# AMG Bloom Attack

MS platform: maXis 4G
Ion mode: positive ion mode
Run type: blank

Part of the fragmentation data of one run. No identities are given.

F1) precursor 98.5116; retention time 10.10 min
{"mz": [96.009, 87.004, 97.009, 95.011, 86.006, 77.999, 88.024, 90.947, 88.004, 87.077], "intensity": [999, 802, 112, 54, 47, 38, 28, 23, 23, 12]}

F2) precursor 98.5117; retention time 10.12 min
{"mz": [96.009, 87.004, 97.010, 86.006, 88.004, 95.011, 90.948, 77.998, 88.022], "intensity": [999, 824, 99, 51, 43, 41, 34, 29, 16]}

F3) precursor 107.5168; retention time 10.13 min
{"mz": [95.011, 86.006, 96.010, 87.006, 88.932, 97.009, 76.999, 106.015, 86.991, 90.949, 98.012, 89.955, 97.991, 94.011], "intensity": [999, 630, 236, 128, 109, 87, 81, 79, 76, 76, 76, 65, 57, 33]}

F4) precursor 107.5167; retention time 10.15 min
{"mz": [95.011, 86.006, 96.009, 87.004, 97.031, 77.998, 98.015, 88.930, 97.014, 77.003, 97.955, 105.007, 88.003, 89.001, 94.009, 104.002, 90.946, 98.950], "intensity": [999, 877, 815, 474, 309, 184, 125, 114, 114, 100, 95, 73, 70, 70, 68, 65, 57, 35]}

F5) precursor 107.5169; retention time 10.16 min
{"mz": [86.005, 95.011, 96.009, 87.005, 106.014, 88.931, 97.027, 88.951, 77.998, 98.013, 99.108, 105.012, 104.018, 98.952, 90.948, 89.965, 77.000, 100.071], "intensity": [999, 609, 443, 152, 152, 138, 135, 107, 84, 77, 77, 72, 58, 56, 54, 44, 42, 37]}

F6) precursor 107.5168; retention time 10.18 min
{"mz": [95.011, 86.006, 96.009, 87.003, 104.016, 88.953, 93.020, 105.140, 88.028, 97.990, 97.003, 77.004, 89.010, 97.951, 105.963, 79.054], "intensity": [999, 829, 270, 255, 135, 116, 87, 87, 85, 85, 70, 65, 63, 57, 50, 33]}

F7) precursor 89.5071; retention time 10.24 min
{"mz": [87.004, 77.999, 86.006, 88.004], "intensity": [999, 49, 46, 14]}

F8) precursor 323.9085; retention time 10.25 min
{"mz": [280.886, 224.896, 195.892, 276.856, 206.887, 213.902, 252.891, 207.876, 236.882, 113.963, 226.890, 210.876, 278.900, 133.966, 197.883, 264.875, 161.015, 198.899], "intensity": [999, 615, 199, 167, 158, 148, 148, 139, 139, 135, 132, 129, 129, 123, 120, 104, 101, 101]}

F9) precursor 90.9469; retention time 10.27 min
{"mz": [87.004, 88.023, 90.947, 88.004, 79.017, 81.027, 79.000, 80.036, 89.002, 74.940, 77.997, 79.997], "intensity": [999, 731, 622, 571, 197, 95, 92, 88, 83, 79, 67, 67]}

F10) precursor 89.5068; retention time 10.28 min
{"mz": [87.004, 86.006, 77.999], "intensity": [999, 61, 59]}

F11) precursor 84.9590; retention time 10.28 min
{"mz": [84.960, 75.495], "intensity": [999, 80]}

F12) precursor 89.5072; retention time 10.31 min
{"mz": [87.004, 86.006, 77.998, 88.005], "intensity": [999, 65, 36, 14]}

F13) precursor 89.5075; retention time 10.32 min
{"mz": [87.004, 86.006, 77.998, 88.005], "intensity": [999, 52, 43, 19]}

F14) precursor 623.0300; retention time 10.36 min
{"mz": [623.032, 245.934, 540.007, 247.931, 475.994, 477.990, 243.941, 393.973, 212.914, 246.920, 289.942, 287.949, 558.011, 269.936, 274.932, 267.943, 413.978, 311.950], "intensity": [999, 760, 636, 466, 417, 354, 332, 321, 320, 313, 312, 281, 247, 241, 229, 227, 223, 213]}

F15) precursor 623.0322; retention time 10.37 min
{"mz": [245.937, 623.030, 540.006, 243.939, 331.955, 267.941, 393.971, 247.933, 246.920, 475.995, 289.939, 558.013, 477.989, 212.916, 287.942, 415.973, 290.928, 185.947], "intensity": [999, 942, 698, 638, 518, 428, 422, 394, 346, 341, 326, 326, 314, 306, 252, 232, 222, 220]}

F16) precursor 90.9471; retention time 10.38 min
{"mz": [88.023, 87.004, 88.004, 90.948, 79.019, 89.002, 78.999], "intensity": [999, 543, 513, 486, 359, 110, 96]}

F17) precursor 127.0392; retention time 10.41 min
{"mz": [84.958, 127.037, 109.020, 90.946, 111.995, 102.970, 91.942, 83.928, 104.032, 103.943, 80.048, 99.944, 120.982, 113.965, 111.969, 115.938, 120.957, 119.132], "intensity": [999, 710, 344, 168, 146, 139, 113, 102, 102, 91, 88, 88, 84, 80, 77, 73, 70, 66]}

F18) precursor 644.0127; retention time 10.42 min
{"mz": [644.017, 550.754, 479.791, 538.656, 543.422, 563.284, 382.819, 577.037, 479.292, 603.201, 496.685, 518.087, 555.984, 595.974, 258.848, 622.022, 149.996, 533.715], "intensity": [999, 153, 149, 140, 140, 140, 136, 128, 123, 123, 119, 119, 119, 119, 111, 111, 106, 106]}

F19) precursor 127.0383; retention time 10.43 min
{"mz": [84.959, 127.037, 109.025, 102.968, 108.045, 110.058, 102.949, 83.977, 112.978, 120.983, 118.967, 103.000, 103.943, 105.010, 113.081, 115.942, 112.019, 121.947], "intensity": [999, 858, 299, 158, 152, 127, 111, 97, 91, 91, 83, 77, 77, 75, 72, 72, 66, 66]}

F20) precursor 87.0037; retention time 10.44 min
{"mz": [87.004, 79.001], "intensity": [999, 110]}

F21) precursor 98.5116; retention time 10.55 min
{"mz": [96.009, 87.004, 95.012, 86.005, 97.010, 77.998, 90.949, 88.021, 82.996, 86.972, 87.081, 88.956], "intensity": [999, 921, 88, 72, 62, 54, 32, 28, 27, 26, 23, 17]}

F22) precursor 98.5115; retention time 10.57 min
{"mz": [96.009, 87.004, 97.009, 90.947, 76.995, 88.007, 88.940, 77.999, 96.977], "intensity": [999, 587, 96, 59, 31, 29, 23, 20, 20]}

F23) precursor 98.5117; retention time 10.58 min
{"mz": [96.009, 87.004, 95.010, 97.009, 90.945, 77.999, 86.007, 87.080, 88.010, 87.099, 86.897, 88.022, 89.939, 88.946], "intensity": [999, 787, 96, 92, 48, 29, 27, 23, 21, 20, 20, 18, 14, 11]}

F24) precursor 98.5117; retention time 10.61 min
{"mz": [96.008, 87.004, 90.949, 88.022, 97.010, 77.997, 95.014, 87.116, 86.008, 89.003, 90.986, 95.001], "intensity": [999, 899, 93, 89, 87, 64, 47, 41, 40, 34, 31, 24]}

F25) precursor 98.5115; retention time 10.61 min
{"mz": [96.009, 87.004, 90.946, 86.005, 77.999, 97.010, 95.014, 82.995, 88.019, 87.112, 97.000, 88.000], "intensity": [999, 776, 47, 35, 34, 16, 14, 12, 12, 11, 11, 10]}

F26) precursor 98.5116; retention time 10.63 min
{"mz": [96.009, 87.004, 86.005, 97.009, 95.011, 88.004, 77.999, 88.022, 90.946], "intensity": [999, 932, 84, 73, 72, 59, 31, 21, 21]}

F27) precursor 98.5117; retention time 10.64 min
{"mz": [96.009, 87.004, 97.008, 78.000, 88.023, 88.001, 95.012, 90.947, 90.016, 82.989, 87.050, 87.092, 89.963], "intensity": [999, 690, 62, 54, 49, 34, 32, 23, 16, 13, 13, 11, 10]}

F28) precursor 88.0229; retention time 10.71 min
{"mz": [77.998, 88.020, 86.003], "intensity": [999, 970, 323]}

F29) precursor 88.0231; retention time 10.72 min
{"mz": [86.007], "intensity": [999]}

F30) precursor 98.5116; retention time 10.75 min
{"mz": [87.004, 96.009, 90.947, 86.006, 97.009, 78.001, 86.922, 95.011, 77.987, 86.960, 87.969, 88.006, 81.997, 88.953], "intensity": [999, 978, 65, 52, 48, 41, 35, 35, 33, 25, 23, 23, 22, 10]}

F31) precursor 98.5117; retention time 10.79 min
{"mz": [96.009, 87.004, 95.011, 90.946, 88.022, 86.004, 88.949, 88.007, 82.064], "intensity": [999, 750, 94, 37, 25, 23, 23, 22, 15]}

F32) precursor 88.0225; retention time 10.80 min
{"mz": [86.009], "intensity": [999]}

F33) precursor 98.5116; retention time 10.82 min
{"mz": [96.009, 87.003, 95.010, 88.024, 78.004, 90.947, 97.007, 88.069, 96.995], "intensity": [999, 818, 75, 71, 57, 48, 46, 42, 29]}

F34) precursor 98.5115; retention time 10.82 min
{"mz": [96.009, 87.004, 88.022, 97.010, 77.997, 95.010, 90.947, 96.111, 87.125, 86.007, 88.953, 94.922, 80.002, 82.997], "intensity": [999, 901, 81, 53, 45, 38, 24, 23, 20, 17, 15, 15, 14, 14]}

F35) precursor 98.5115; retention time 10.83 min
{"mz": [96.009, 87.004, 90.947, 95.010, 88.022, 84.088, 88.003, 77.996, 86.008, 95.978, 97.010], "intensity": [999, 614, 52, 45, 27, 19, 17, 17, 15, 14, 14]}

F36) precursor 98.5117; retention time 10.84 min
{"mz": [87.004, 96.009, 95.011, 88.023, 88.003, 97.009, 95.045, 90.948, 95.969, 74.974, 86.007, 74.937], "intensity": [999, 985, 195, 105, 102, 75, 62, 58, 54, 44, 34, 26]}

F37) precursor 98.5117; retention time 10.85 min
{"mz": [96.009, 87.004, 86.006, 97.008, 78.001, 95.012, 96.086, 87.085, 88.023, 95.988, 88.001, 90.944, 88.950, 81.948, 80.948, 77.001, 88.967], "intensity": [999, 666, 47, 46, 32, 31, 24, 21, 20, 20, 19, 18, 17, 16, 15, 14, 14]}

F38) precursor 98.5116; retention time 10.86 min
{"mz": [87.005, 96.009, 88.021, 97.011, 77.997, 87.030, 88.005, 86.938, 88.955, 90.941], "intensity": [999, 796, 99, 79, 73, 66, 66, 56, 40, 22]}

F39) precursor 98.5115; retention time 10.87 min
{"mz": [96.009, 87.003, 77.999, 97.008, 90.945, 94.007, 95.028, 89.968, 95.013, 90.092, 87.099], "intensity": [999, 438, 138, 91, 70, 43, 37, 32, 28, 27, 17]}

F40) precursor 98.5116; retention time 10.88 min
{"mz": [96.009, 87.003, 86.005, 88.005, 80.970, 95.030], "intensity": [999, 640, 34, 29, 27, 24]}

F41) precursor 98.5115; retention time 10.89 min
{"mz": [87.004, 96.008, 95.009, 88.005, 86.009, 80.972], "intensity": [999, 899, 218, 82, 68, 53]}

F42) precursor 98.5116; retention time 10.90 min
{"mz": [87.003, 96.008, 95.011, 97.006, 77.997, 88.002, 90.946, 95.967, 82.036], "intensity": [999, 729, 134, 103, 100, 97, 84, 39, 19]}

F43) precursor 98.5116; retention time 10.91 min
{"mz": [96.010, 87.002, 90.949, 77.997, 81.068, 95.013, 78.995, 88.008, 79.018], "intensity": [999, 498, 63, 57, 47, 45, 39, 38, 36]}

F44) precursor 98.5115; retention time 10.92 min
{"mz": [96.009, 87.002, 95.012, 90.943, 88.022, 97.008, 80.970], "intensity": [999, 400, 84, 52, 38, 35, 25]}

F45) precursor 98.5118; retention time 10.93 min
{"mz": [87.004, 96.009, 95.011, 90.944, 86.006, 96.998, 96.096], "intensity": [999, 691, 147, 121, 102, 59, 45]}

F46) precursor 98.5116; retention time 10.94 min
{"mz": [96.009, 87.004, 86.006, 95.012, 78.002, 90.945, 91.005, 79.017, 89.941], "intensity": [999, 734, 114, 109, 72, 72, 72, 62, 46]}

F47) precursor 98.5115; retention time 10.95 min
{"mz": [87.004, 96.009, 95.012, 86.007, 97.008, 90.945, 88.029, 87.078, 82.997, 77.997, 85.984, 87.056, 96.122], "intensity": [999, 662, 59, 58, 50, 40, 26, 24, 22, 21, 18, 15, 12]}

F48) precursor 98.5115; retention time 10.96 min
{"mz": [96.009, 87.004, 77.997, 97.009, 95.011, 80.975, 90.949, 86.919], "intensity": [999, 472, 52, 37, 32, 30, 28, 25]}

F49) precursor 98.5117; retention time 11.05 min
{"mz": [96.010, 87.003, 95.005, 88.951, 86.007, 80.051, 77.992, 87.071, 90.944, 96.122], "intensity": [999, 915, 47, 42, 40, 38, 35, 29, 26, 21]}

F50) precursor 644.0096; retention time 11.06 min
{"mz": [644.004, 462.735, 336.022, 550.795, 338.341, 589.266, 219.843, 539.798, 414.718, 176.067, 439.937, 514.748, 409.803, 170.913, 369.816, 296.797, 306.779, 379.760], "intensity": [999, 157, 125, 121, 117, 117, 113, 109, 105, 101, 101, 101, 97, 93, 93, 85, 85, 85]}

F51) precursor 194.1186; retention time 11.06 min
{"mz": [194.120, 135.044, 152.857, 81.935, 102.971, 124.090, 190.976, 138.067, 182.074, 109.941, 133.090, 136.035, 160.100, 177.021, 136.053, 166.945, 140.995, 179.091], "intensity": [999, 380, 133, 100, 100, 93, 87, 73, 73, 70, 70, 70, 70, 70, 63, 63, 53, 50]}

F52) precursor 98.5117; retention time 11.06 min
{"mz": [96.009, 87.004, 86.006, 88.003, 92.940, 97.008, 95.013, 96.113, 95.937, 88.022], "intensity": [999, 663, 102, 82, 56, 53, 46, 27, 25, 23]}

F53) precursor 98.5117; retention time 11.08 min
{"mz": [87.004, 96.009, 97.010, 86.006, 90.948, 77.997, 87.054, 86.958, 91.949, 96.996, 96.096], "intensity": [999, 965, 67, 65, 57, 51, 50, 41, 31, 21, 14]}

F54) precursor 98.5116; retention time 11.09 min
{"mz": [96.008, 87.004, 97.010, 86.003, 78.000, 95.013, 81.939, 90.947, 81.911, 81.033, 96.089], "intensity": [999, 523, 45, 40, 39, 30, 28, 24, 23, 22, 19]}

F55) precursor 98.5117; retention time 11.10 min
{"mz": [87.004, 96.009, 97.007, 90.947, 95.013, 80.942, 96.119, 77.996, 87.062], "intensity": [999, 999, 95, 86, 54, 41, 29, 27, 12]}

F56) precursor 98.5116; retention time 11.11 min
{"mz": [96.009, 87.004, 77.999, 97.009, 82.070, 95.009, 88.000, 83.054, 88.016, 90.948], "intensity": [999, 857, 102, 60, 45, 43, 42, 39, 39, 29]}

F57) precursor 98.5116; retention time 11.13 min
{"mz": [96.009, 87.003, 77.999, 90.949, 86.006, 94.010, 87.047, 90.005, 93.005, 83.048, 88.008, 89.937], "intensity": [999, 400, 99, 77, 58, 30, 27, 26, 21, 20, 19, 13]}

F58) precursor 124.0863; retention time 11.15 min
{"mz": [124.087, 112.041, 113.961, 90.940, 99.950, 108.958, 117.959, 84.957, 104.958], "intensity": [999, 162, 155, 120, 95, 78, 71, 67, 39]}

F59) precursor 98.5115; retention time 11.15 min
{"mz": [96.008, 87.004, 88.030, 86.974, 95.012, 88.952, 86.004, 82.066], "intensity": [999, 790, 40, 39, 36, 30, 28, 23]}

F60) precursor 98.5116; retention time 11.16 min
{"mz": [96.008, 87.003, 97.010, 90.015, 95.011, 88.006, 86.951, 87.054], "intensity": [999, 804, 96, 46, 30, 28, 23, 12]}
